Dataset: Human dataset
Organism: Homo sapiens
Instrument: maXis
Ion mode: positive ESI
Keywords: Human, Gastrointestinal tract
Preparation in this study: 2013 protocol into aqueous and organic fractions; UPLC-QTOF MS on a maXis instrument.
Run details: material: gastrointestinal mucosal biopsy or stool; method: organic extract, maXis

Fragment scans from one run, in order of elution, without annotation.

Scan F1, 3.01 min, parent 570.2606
102.056(303)
124.065(230)
133.070(999)
134.075(86)
144.058(510)
146.075(147)
155.082(101)
159.082(90)
166.070(295)
175.062(98)
177.091(842)
184.051(105)
188.082(155)
199.072(91)
210.092(85)
212.108(82)
221.110(184)
239.124(84)
325.118(92)
331.127(122)
349.146(111)
393.160(120)
437.179(83)
479.189(81)
481.204(126)
482.206(85)
525.224(90)
526.243(92)

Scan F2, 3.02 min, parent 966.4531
183.085(283)
185.102(223)
201.095(375)
215.108(208)
244.131(999)
286.135(236)
296.158(721)
297.154(309)
313.142(380)
314.161(305)
357.198(382)
385.188(660)
413.159(254)
414.174(196)
426.212(192)
453.177(206)
470.266(222)
495.218(310)
513.226(281)
524.210(287)
526.228(364)
623.264(198)
708.300(196)
726.306(428)
727.313(222)
736.330(227)
839.376(233)
849.400(262)

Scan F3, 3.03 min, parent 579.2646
102.052(579)
103.024(165)
124.064(311)
129.084(289)
133.066(999)
144.054(225)
146.072(245)
155.075(206)
166.064(206)
172.083(143)
174.050(185)
176.079(156)
177.089(692)
193.039(188)
211.029(133)
221.110(158)
240.097(129)
253.062(139)
267.088(151)
270.073(134)
277.104(185)
295.078(124)
307.108(144)
316.099(143)
323.098(151)
325.119(185)
365.143(240)
421.161(126)

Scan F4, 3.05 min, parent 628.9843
102.058(313)
123.033(201)
124.070(448)
129.101(143)
133.073(919)
136.064(127)
141.930(143)
144.064(523)
146.081(285)
155.084(214)
165.067(127)
166.074(448)
175.078(304)
177.096(999)
181.077(138)
186.105(150)
197.111(170)
213.022(145)
217.076(151)
232.112(189)
277.074(142)
304.048(132)
323.116(140)
349.150(163)
385.146(158)
424.215(158)
441.157(160)
479.209(130)

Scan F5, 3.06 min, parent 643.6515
102.059(164)
124.069(467)
131.059(206)
133.074(999)
134.075(131)
144.063(700)
155.098(102)
166.073(278)
168.093(266)
177.095(704)
181.064(120)
188.086(259)
200.085(121)
210.099(139)
221.120(150)
243.148(111)
255.089(137)
265.139(188)
297.140(146)
309.166(105)
337.132(105)
393.176(106)
419.180(115)
446.216(113)
522.986(114)
529.780(105)
564.224(114)
601.971(117)

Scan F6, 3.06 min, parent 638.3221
102.059(160)
111.063(105)
118.904(106)
124.069(420)
130.038(102)
130.079(136)
133.073(999)
135.084(122)
137.052(102)
144.062(333)
146.080(238)
155.084(369)
165.072(113)
166.077(158)
168.093(100)
175.081(147)
177.097(829)
184.054(109)
215.120(110)
221.117(166)
239.056(109)
311.112(110)
332.226(102)
369.153(132)
383.212(101)
437.194(118)
601.973(126)
634.295(110)

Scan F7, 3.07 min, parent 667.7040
102.062(308)
111.067(112)
113.055(67)
124.075(233)
131.061(102)
133.080(999)
134.084(98)
137.054(55)
144.070(144)
145.080(100)
146.086(226)
155.093(227)
159.086(65)
166.079(135)
168.102(55)
175.085(57)
177.105(284)
179.096(72)
220.117(64)
221.130(79)
233.072(83)
273.040(66)
381.178(68)
385.201(66)
441.186(57)
621.997(85)
629.296(67)
642.324(57)

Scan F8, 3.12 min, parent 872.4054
104.052(98)
120.080(81)
127.085(266)
143.117(369)
171.109(99)
175.088(569)
175.116(176)
189.068(90)
203.083(511)
246.089(160)
260.104(999)
261.105(175)
302.151(141)
304.159(165)
345.191(583)
346.194(183)
373.187(457)
374.189(85)
391.141(112)
428.230(82)
451.225(240)
476.226(97)
504.227(117)
564.309(291)
618.264(82)
793.377(296)
794.377(102)
872.407(114)

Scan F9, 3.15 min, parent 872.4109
104.054(80)
120.081(86)
127.085(238)
143.117(227)
171.113(86)
175.089(436)
175.119(228)
189.067(81)
203.084(501)
246.089(158)
260.105(999)
261.105(170)
302.152(118)
304.162(128)
333.123(147)
343.158(84)
345.195(579)
346.197(109)
373.190(309)
428.230(95)
451.226(243)
476.237(109)
564.309(236)
565.317(113)
679.339(83)
793.380(169)
794.384(134)
872.409(127)

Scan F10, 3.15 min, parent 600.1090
102.068(743)
111.073(88)
113.059(105)
115.075(79)
119.084(110)
120.077(85)
122.065(105)
123.042(81)
124.081(633)
131.069(127)
133.086(999)
139.054(105)
144.074(140)
146.092(219)
155.097(125)
166.089(121)
175.096(80)
175.116(77)
177.112(596)
188.100(91)
193.111(83)
221.138(197)
233.071(98)
311.148(105)
349.186(77)
437.234(79)
481.255(168)
569.308(82)

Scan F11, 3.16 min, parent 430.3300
120.088(148)
120.841(133)
122.063(119)
128.070(187)
129.076(173)
137.062(135)
139.049(183)
155.031(150)
161.064(126)
174.073(196)
183.063(135)
187.948(133)
196.084(458)
201.129(126)
209.989(164)
213.004(122)
233.111(129)
239.120(117)
249.132(133)
272.096(141)
273.041(115)
291.089(126)
308.088(115)
309.083(126)
331.897(119)
350.805(183)
372.703(119)
430.331(999)

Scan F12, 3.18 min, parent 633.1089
102.065(310)
111.069(135)
113.057(101)
115.071(97)
117.085(62)
124.076(500)
131.066(129)
133.082(999)
134.086(76)
144.071(256)
146.089(277)
155.094(103)
166.085(144)
168.100(99)
174.068(114)
175.088(78)
177.105(471)
178.111(101)
188.094(128)
199.119(82)
201.101(69)
209.073(54)
210.111(85)
219.113(63)
221.131(131)
309.170(62)
353.199(70)
569.306(64)

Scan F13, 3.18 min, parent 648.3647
102.064(389)
112.071(71)
113.055(81)
124.076(411)
133.081(999)
134.085(108)
139.029(67)
144.072(310)
146.088(380)
155.093(253)
159.098(67)
166.083(280)
168.101(88)
174.067(66)
177.105(451)
178.106(99)
188.095(340)
190.113(70)
207.779(60)
219.110(79)
221.130(236)
232.119(112)
331.157(67)
393.197(99)
419.209(83)
437.221(118)
481.243(63)
525.275(86)

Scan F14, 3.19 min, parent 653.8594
102.065(472)
113.057(55)
115.071(41)
117.088(45)
124.076(341)
131.065(114)
133.082(999)
134.084(77)
144.072(229)
146.088(267)
155.092(220)
159.098(51)
166.084(146)
168.100(98)
177.107(438)
178.110(66)
188.096(95)
190.114(63)
199.117(59)
210.110(64)
221.130(72)
275.099(42)
525.265(41)

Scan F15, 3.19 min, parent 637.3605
102.065(288)
117.037(129)
124.078(420)
128.042(131)
133.081(999)
134.083(243)
136.070(228)
143.053(140)
144.073(385)
145.074(129)
146.090(355)
155.093(239)
174.060(149)
177.105(286)
181.033(151)
191.091(200)
193.076(205)
207.017(144)
210.115(308)
212.122(129)
265.178(142)
271.043(136)
376.936(175)
393.195(239)
397.207(140)
558.265(164)
569.821(134)
602.005(187)

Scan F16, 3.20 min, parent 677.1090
102.061(371)
111.066(63)
113.053(55)
117.083(84)
124.072(471)
131.060(81)
133.077(999)
134.080(92)
144.067(170)
146.083(307)
155.088(214)
166.077(225)
168.094(102)
175.082(68)
177.100(519)
178.103(44)
188.089(100)
199.111(86)
210.104(62)
221.123(136)
232.114(47)
349.157(46)
639.307(41)

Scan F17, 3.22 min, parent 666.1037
97.020(73)
102.061(491)
117.083(109)
124.071(459)
125.072(89)
125.093(93)
129.153(79)
131.059(101)
133.077(999)
138.025(161)
140.045(73)
142.097(74)
146.084(439)
155.088(414)
166.078(223)
168.046(73)
177.099(589)
178.103(77)
188.090(106)
196.071(73)
210.104(79)
221.125(165)
419.190(81)
427.690(76)
473.726(79)
613.293(88)
621.987(219)
657.328(76)

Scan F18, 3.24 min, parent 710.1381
102.062(582)
111.067(79)
113.055(119)
117.084(66)
124.074(410)
131.060(73)
133.079(999)
134.082(74)
137.054(45)
144.069(236)
146.086(309)
155.091(239)
166.082(112)
168.097(93)
175.087(116)
177.102(515)
178.104(59)
182.052(50)
188.095(82)
199.115(66)
210.106(95)
221.127(127)
232.120(55)
265.151(81)
309.171(62)
403.182(48)
525.255(52)
529.264(46)

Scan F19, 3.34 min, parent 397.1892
115.944(158)
141.000(90)
141.090(88)
152.998(85)
161.005(88)
167.012(83)
167.979(94)
168.033(109)
169.040(304)
181.064(94)
185.034(87)
186.189(87)
194.026(85)
204.003(999)
205.009(115)
206.000(346)
219.998(746)
221.995(266)
245.957(85)
265.916(88)
267.961(171)
285.054(84)
289.914(91)
290.056(87)
295.009(140)
308.987(90)
318.932(84)
356.158(98)

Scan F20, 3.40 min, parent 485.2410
102.058(259)
111.064(230)
117.075(180)
124.068(276)
131.047(312)
133.046(210)
133.072(999)
137.047(619)
144.999(248)
146.078(160)
147.023(174)
148.036(160)
152.043(387)
155.080(270)
161.050(180)
174.053(430)
175.066(232)
177.092(746)
183.058(194)
187.061(180)
189.028(171)
196.064(194)
199.070(170)
204.050(171)
233.047(346)
277.065(163)
287.109(174)
437.193(195)

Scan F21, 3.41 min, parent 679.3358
102.056(316)
124.067(347)
131.046(208)
132.090(162)
133.072(999)
134.073(238)
137.046(159)
144.062(843)
146.077(335)
160.031(242)
166.071(979)
168.089(255)
175.069(167)
177.092(766)
188.081(440)
199.073(195)
204.049(193)
207.030(172)
210.094(359)
218.073(175)
232.104(262)
233.043(314)
251.050(195)
254.113(444)
262.097(180)
265.113(219)
277.068(158)
331.140(169)

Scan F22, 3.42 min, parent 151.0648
84.026(43)
91.049(760)
92.052(201)
103.048(505)
104.049(66)
105.063(999)
106.067(169)
107.079(316)
108.082(54)
133.056(272)
134.061(67)

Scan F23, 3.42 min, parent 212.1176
86.952(46)
103.048(214)
104.056(46)
105.063(365)
106.067(91)
113.069(55)
115.050(66)
121.057(46)
122.096(62)
124.072(49)
133.056(999)
133.091(46)
134.060(56)
136.925(51)
145.023(356)
145.056(50)
146.027(55)
151.064(53)
159.101(50)
161.982(76)
165.978(46)
179.996(68)
181.003(83)
182.090(48)
189.008(315)
190.010(86)
195.070(55)
207.017(505)

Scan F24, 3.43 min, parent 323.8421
96.026(48)
102.060(49)
105.063(202)
107.078(80)
121.055(78)
123.074(84)
133.055(999)
134.059(159)
135.073(49)
138.997(49)
151.065(97)
171.021(93)
173.047(110)
175.017(47)
181.008(65)
189.011(74)
189.028(54)
190.999(58)
192.998(59)
194.080(49)
203.023(47)
207.018(65)
211.064(79)
225.026(110)
229.019(58)
246.008(60)
305.172(207)
306.176(52)

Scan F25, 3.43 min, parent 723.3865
102.064(194)
133.056(312)
133.077(999)
138.026(361)
139.021(218)
144.066(456)
145.005(213)
146.083(215)
162.982(190)
166.077(459)
174.063(221)
177.102(481)
188.090(238)
204.058(231)
210.100(190)
217.065(195)
218.085(185)
227.065(182)
233.050(251)
243.102(184)
259.067(185)
276.137(184)
277.074(251)
299.792(277)
306.122(243)
331.148(276)
350.151(264)
440.202(208)

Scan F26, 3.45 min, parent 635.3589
102.063(935)
114.088(415)
118.081(280)
124.076(692)
133.081(999)
138.028(469)
144.071(673)
145.010(326)
146.087(857)
152.054(277)
166.084(699)
168.101(577)
169.075(383)
177.105(712)
190.045(272)
204.063(292)
210.113(285)
221.129(457)
231.049(287)
233.057(550)
240.108(302)
271.118(398)
277.084(412)
284.124(304)
329.154(326)
349.173(398)
481.244(268)
613.307(329)

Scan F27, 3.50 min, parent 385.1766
114.089(109)
121.059(378)
123.040(118)
123.079(89)
125.017(142)
135.077(120)
137.093(85)
138.064(125)
164.075(194)
165.053(92)
177.084(113)
179.101(374)
181.078(158)
183.060(510)
184.062(111)
185.073(86)
189.018(121)
195.099(95)
197.074(118)
207.029(107)
225.038(125)
229.991(87)
243.057(86)
252.166(94)
255.116(999)
256.116(177)
295.145(167)
323.169(97)

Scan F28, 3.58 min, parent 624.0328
477.988(53)
540.005(107)
622.029(999)

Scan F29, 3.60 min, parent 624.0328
477.988(50)
540.004(116)
558.014(44)
622.029(999)

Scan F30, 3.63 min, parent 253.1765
72.921(56)
97.931(60)
98.986(61)
99.045(65)
104.107(54)
105.070(67)
116.978(83)
117.958(100)
119.092(73)
121.031(80)
121.085(107)
121.110(68)
134.067(54)
134.920(55)
139.071(61)
147.049(66)
147.119(66)
152.947(65)
159.119(78)
160.126(58)
170.027(106)
174.987(62)
175.174(54)
175.951(60)
177.089(96)
189.160(56)
245.064(58)
253.177(999)
